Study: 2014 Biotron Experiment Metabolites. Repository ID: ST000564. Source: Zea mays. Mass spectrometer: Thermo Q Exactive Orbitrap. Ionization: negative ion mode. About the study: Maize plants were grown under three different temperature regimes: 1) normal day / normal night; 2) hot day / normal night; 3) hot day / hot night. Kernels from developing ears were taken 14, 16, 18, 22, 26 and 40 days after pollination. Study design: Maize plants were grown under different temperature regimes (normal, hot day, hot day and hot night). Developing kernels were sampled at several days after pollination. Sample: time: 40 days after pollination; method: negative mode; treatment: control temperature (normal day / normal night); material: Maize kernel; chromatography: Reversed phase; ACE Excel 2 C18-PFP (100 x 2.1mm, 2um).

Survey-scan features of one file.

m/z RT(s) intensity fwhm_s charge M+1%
140.9861 514 5.0e4 5 - -
361.0958 514 3.8e4 5 - -
553.0935 514 3.0e4 10 - -
630.0850 515 1.3e5 6 1 33
638.0650 515 3.0e4 6 2 77
593.1141 515 1.9e5 9 1 32
681.0670 515 1.3e5 10 - -
703.0458 515 6.2e4 8 1 31
620.5997 515 5.4e4 5 - -
112.9724 515 4.7e4 5 - -
597.6021 515 4.4e4 5 - -
652.0657 515 3.7e4 7 1 44
598.0888 515 3.2e4 6 - -
749.0545 515 5.5e4 12 - -
709.0638 515 3.6e4 9 1 41
178.9570 515 3.4e4 7 - -
489.1972 516 1.5e5 4 1 22
731.0448 516 8.0e4 10 1 42
725.0270 516 6.9e4 8 - -
549.1242 516 5.7e4 10 - -
721.0570 516 5.7e4 7 - -
743.0389 516 4.5e4 13 - -
717.0717 516 3.7e4 7 - -
443.1922 516 6.5e4 4 1 26
511.1800 516 4.2e4 5 1 36
568.0955 516 4.2e4 10 - -
652.5679 516 3.1e4 6 - -
663.0565 517 2.6e5 9 - -
682.0711 517 4.2e4 12 - -
434.1060 517 4.2e4 4 - -
673.0134 517 3.6e4 8 1 33
665.0685 517 2.8e4 9 - -
366.1191 518 2.2e5 4 1 20
111.0087 519 3.2e4 3 - -
140.9861 519 4.1e4 4 - -
263.0507 520 5.5e4 6 - -
365.1444 520 4.7e4 4 1 11
195.0638 520 1.1e5 5 1 12
425.1434 520 5.4e4 4 1 23
471.1480 520 4.7e4 3 - -
